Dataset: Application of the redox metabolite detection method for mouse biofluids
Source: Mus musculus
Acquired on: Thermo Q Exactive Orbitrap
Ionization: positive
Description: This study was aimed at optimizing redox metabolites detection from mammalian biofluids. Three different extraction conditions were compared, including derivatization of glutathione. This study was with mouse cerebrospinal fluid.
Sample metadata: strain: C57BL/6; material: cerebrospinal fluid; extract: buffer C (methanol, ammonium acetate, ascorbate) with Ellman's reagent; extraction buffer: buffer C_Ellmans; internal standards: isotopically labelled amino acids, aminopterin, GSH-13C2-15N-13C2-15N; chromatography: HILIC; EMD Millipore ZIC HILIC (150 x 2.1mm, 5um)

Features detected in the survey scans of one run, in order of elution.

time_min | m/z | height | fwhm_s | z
9.65 | 557.246 | 3.0e4 | 24 | -
9.65 | 291.068 | 2.6e4 | 18 | -
9.65 | 305.058 | 2.6e4 | 11 | -
9.65 | 432.237 | 2.5e4 | 17 | -
9.65 | 126.128 | 2.4e4 | 18 | -
9.67 | 110.057 | 1.3e5 | 17 | -
9.67 | 128.953 | 6.3e4 | 20 | -
9.67 | 263.073 | 5.5e4 | 26 | -
9.67 | 266.123 | 5.4e4 | 15 | -
9.67 | 449.366 | 4.4e4 | 121 | -
9.67 | 88.039 | 3.6e4 | 14 | -
9.67 | 533.387 | 3.0e4 | 30 | -
9.67 | 556.441 | 2.9e4 | 24 | -
9.67 | 142.134 | 2.9e4 | 38 | -
9.67 | 128.070 | 2.7e4 | 32 | -
9.67 | 360.977 | 2.6e4 | 39 | -
9.67 | 175.112 | 2.2e4 | 24 | -
9.67 | 96.081 | 2.2e4 | 23 | -
9.67 | 121.966 | 2.1e4 | 20 | -
9.70 | 198.038 | 4.5e4 | 12 | -
9.70 | 100.024 | 4.4e4 | 51 | -
9.70 | 177.054 | 3.4e4 | 37 | -
9.70 | 176.055 | 3.3e4 | 32 | -
9.70 | 107.065 | 3.0e4 | 9 | -
9.70 | 150.014 | 2.9e4 | 11 | -
9.70 | 118.050 | 2.3e4 | 27 | -
9.73 | 153.071 | 5.7e4 | 14 | -
9.73 | 246.001 | 3.6e4 | 30 | -
9.73 | 243.965 | 3.2e4 | 20 | -
9.73 | 89.055 | 2.7e4 | 14 | -
9.73 | 628.549 | 2.5e4 | 23 | -
9.73 | 98.096 | 2.4e4 | 20 | -
9.73 | 378.357 | 2.3e4 | 15 | -
9.75 | 250.050 | 6.1e4 | 30 | -
9.75 | 287.221 | 3.1e4 | 36 | -
9.75 | 252.123 | 2.7e4 | 33 | -
9.75 | 186.160 | 2.5e4 | 20 | -
9.75 | 157.122 | 2.2e4 | 15 | -
9.75 | 759.221 | 2.1e4 | 24 | -
9.78 | 321.053 | 8.9e4 | 15 | -
9.78 | 581.009 | 2.8e4 | 20 | -
9.78 | 220.133 | 2.6e4 | 14 | -
9.78 | 193.122 | 2.4e4 | 29 | -
9.80 | 278.012 | 3.9e4 | 27 | -
9.80 | 169.086 | 2.0e4 | 8 | -
9.83 | 139.018 | 1.0e5 | 58 | -
9.83 | 151.112 | 3.9e4 | 43 | -
9.83 | 181.170 | 2.1e4 | 9 | -
9.85 | 399.144 | 9.9e4 | 19 | -
9.85 | 505.069 | 8.4e4 | 17 | -
9.85 | 263.087 | 5.1e4 | 17 | -
9.85 | 192.086 | 4.6e4 | 38 | -
9.85 | 214.059 | 3.0e4 | 9 | -
9.85 | 530.055 | 2.9e4 | 9 | -
9.85 | 464.143 | 2.6e4 | 18 | -
9.85 | 258.980 | 2.5e4 | 9 | -
9.85 | 183.019 | 2.3e4 | 9 | -
9.85 | 166.064 | 2.3e4 | 20 | -
9.85 | 143.048 | 2.2e4 | 11 | -
9.85 | 200.201 | 2.2e4 | 9 | -
9.85 | 166.144 | 2.1e4 | 9 | -
9.85 | 99.055 | 2.0e4 | 12 | -
9.85 | 226.097 | 2.0e4 | 11 | -
9.88 | 136.060 | 1.3e5 | 19 | -
9.88 | 196.980 | 6.8e4 | 14 | -
9.88 | 124.041 | 3.8e4 | 40 | -
9.88 | 252.159 | 3.2e4 | 38 | -
9.88 | 518.431 | 3.1e4 | 38 | -
9.88 | 198.014 | 2.6e4 | 11 | -
9.88 | 134.045 | 2.2e4 | 11 | -
9.88 | 448.349 | 2.1e4 | 20 | -
9.88 | 223.063 | 2.0e4 | 11 | -
9.90 | 229.235 | 3.3e4 | 42 | -
9.90 | 683.024 | 2.8e4 | 17 | -
9.90 | 293.989 | 2.5e4 | 14 | -
9.90 | 123.080 | 2.3e4 | 9 | -
9.90 | 189.148 | 1.9e4 | 6 | -
9.93 | 195.003 | 4.7e4 | 11 | -
9.93 | 216.985 | 3.0e4 | 11 | -
9.93 | 220.177 | 2.6e4 | 8 | -
9.93 | 444.989 | 2.4e4 | 30 | -
9.93 | 118.122 | 2.0e4 | 17 | -
9.95 | 173.021 | 6.8e4 | 13 | -
9.95 | 624.936 | 4.2e4 | 23 | -
9.95 | 169.122 | 3.1e4 | 34 | -
9.95 | 185.165 | 2.8e4 | 37 | -
9.98 | 157.133 | 9.9e4 | 126 | -
9.98 | 115.123 | 7.9e4 | 51 | -
9.98 | 222.097 | 7.4e4 | 20 | -
9.98 | 113.071 | 7.2e4 | 13 | -
9.98 | 150.128 | 6.9e4 | 53 | -
9.98 | 141.138 | 6.0e4 | 55 | -
9.98 | 87.092 | 5.0e4 | 28 | -
9.98 | 98.984 | 4.9e4 | 233 | -
9.98 | 131.118 | 4.9e4 | 77 | -
9.98 | 164.103 | 4.8e4 | 9 | -
9.98 | 194.066 | 4.5e4 | 18 | -
9.98 | 212.212 | 4.0e4 | 17 | -
9.98 | 160.181 | 3.9e4 | 156 | -
9.98 | 305.268 | 3.6e4 | 57 | -
9.98 | 321.092 | 3.6e4 | 15 | -
9.98 | 189.123 | 3.1e4 | 10 | -
9.98 | 198.112 | 3.1e4 | 39 | -
9.98 | 186.185 | 3.1e4 | 23 | -
9.98 | 124.112 | 2.9e4 | 37 | -
9.98 | 477.397 | 2.9e4 | 43 | -
9.98 | 221.110 | 2.8e4 | 21 | -
9.98 | 116.070 | 2.8e4 | 32 | -
9.98 | 244.190 | 2.7e4 | 36 | -
10.00 | 602.955 | 1.2e5 | 27 | 1
10.00 | 144.987 | 1.1e5 | 57 | -
10.00 | 167.154 | 1.0e5 | 102 | -
10.00 | 369.038 | 5.1e4 | 23 | -
10.00 | 460.269 | 3.9e4 | 125 | -
10.00 | 618.928 | 3.7e4 | 15 | -
10.00 | 218.113 | 3.4e4 | 9 | -
10.00 | 520.435 | 3.4e4 | 42 | -
10.00 | 332.005 | 3.3e4 | 18 | -
10.00 | 562.963 | 2.8e4 | 11 | -
10.00 | 138.055 | 2.2e4 | 8 | -
10.04 | 492.404 | 9.5e4 | 173 | 1
10.04 | 337.000 | 5.2e4 | 31 | -
10.04 | 110.071 | 4.5e4 | 15 | -
10.04 | 170.165 | 3.6e4 | 56 | -
10.04 | 143.040 | 3.3e4 | 45 | -
10.04 | 210.007 | 3.2e4 | 13 | -
10.04 | 166.046 | 3.0e4 | 40 | -
10.04 | 127.086 | 2.9e4 | 37 | -
10.07 | 223.119 | 9.1e4 | 15 | -
10.07 | 253.102 | 8.7e4 | 31 | -
10.07 | 448.290 | 6.8e4 | 136 | -
10.07 | 193.008 | 6.8e4 | 60 | -
10.07 | 312.167 | 5.1e4 | 95 | -
10.07 | 364.136 | 4.8e4 | 24 | -
10.07 | 255.118 | 4.2e4 | 28 | -
10.07 | 143.154 | 3.9e4 | 87 | -
10.07 | 379.018 | 3.3e4 | 15 | -
10.07 | 208.045 | 3.0e4 | 38 | -
10.07 | 312.228 | 2.7e4 | 15 | -
10.07 | 238.180 | 2.6e4 | 49 | -
10.07 | 317.149 | 2.5e4 | 23 | -
10.07 | 263.111 | 2.3e4 | 12 | -
10.11 | 224.076 | 1.1e5 | 17 | -
10.11 | 298.100 | 5.2e4 | 9 | -
10.11 | 148.080 | 3.5e4 | 11 | -
10.11 | 156.029 | 3.5e4 | 25 | -
10.11 | 230.139 | 3.4e4 | 72 | -
10.11 | 173.153 | 3.2e4 | 20 | -
10.11 | 186.149 | 3.1e4 | 55 | -
10.11 | 238.092 | 2.8e4 | 9 | -
10.15 | 256.102 | 1.3e5 | 17 | -
10.15 | 441.018 | 8.5e4 | 27 | -
10.15 | 216.014 | 5.1e4 | 9 | -
10.15 | 174.992 | 2.2e4 | 9 | -
10.18 | 215.016 | 8.0e4 | 20 | -
10.18 | 297.057 | 7.3e4 | 31 | -
10.18 | 253.066 | 7.1e4 | 35 | -
10.18 | 459.029 | 6.9e4 | 23 | -
10.18 | 146.045 | 6.0e4 | 31 | -
10.18 | 249.000 | 6.0e4 | 17 | -
10.18 | 274.040 | 5.8e4 | 23 | -
10.18 | 148.025 | 5.3e4 | 63 | -
10.18 | 433.039 | 4.8e4 | 15 | -
10.18 | 205.082 | 4.7e4 | 11 | -
10.18 | 487.028 | 4.3e4 | 24 | -
10.18 | 360.077 | 3.2e4 | 15 | -
10.18 | 342.996 | 3.0e4 | 11 | -
10.18 | 126.102 | 3.0e4 | 22 | -
10.18 | 176.055 | 2.8e4 | 9 | -
10.18 | 368.014 | 2.5e4 | 15 | -
10.22 | 256.030 | 1.2e5 | 29 | -
10.22 | 231.011 | 7.9e4 | 13 | -
10.22 | 176.066 | 7.5e4 | 11 | -
10.22 | 481.011 | 7.4e4 | 20 | -
10.22 | 74.098 | 6.4e4 | 9 | -
10.22 | 463.000 | 5.9e4 | 27 | -
10.22 | 428.083 | 5.7e4 | 21 | -
10.22 | 332.044 | 5.7e4 | 26 | -
10.22 | 293.097 | 4.9e4 | 31 | -
10.22 | 228.071 | 4.9e4 | 15 | -
10.22 | 447.022 | 4.6e4 | 22 | -
10.22 | 600.519 | 4.5e4 | 68 | -
10.22 | 272.007 | 4.3e4 | 40 | -
10.22 | 278.086 | 4.2e4 | 11 | -
10.22 | 340.267 | 4.0e4 | 123 | -
10.22 | 465.033 | 3.8e4 | 20 | -
10.22 | 446.094 | 3.4e4 | 13 | -
10.22 | 131.034 | 3.3e4 | 24 | -
10.22 | 369.038 | 3.1e4 | 11 | -
10.22 | 518.432 | 2.9e4 | 15 | -
10.22 | 212.212 | 2.7e4 | 11 | -
10.22 | 185.092 | 2.4e4 | 13 | -
10.25 | 385.022 | 1.3e5 | 28 | 1
10.25 | 251.033 | 7.8e4 | 42 | -
10.25 | 254.086 | 4.9e4 | 15 | -
10.25 | 472.339 | 4.9e4 | 110 | -
10.25 | 228.018 | 4.6e4 | 39 | -
10.25 | 423.007 | 4.5e4 | 28 | -
10.25 | 315.067 | 3.5e4 | 22 | -
10.25 | 262.103 | 3.1e4 | 9 | -
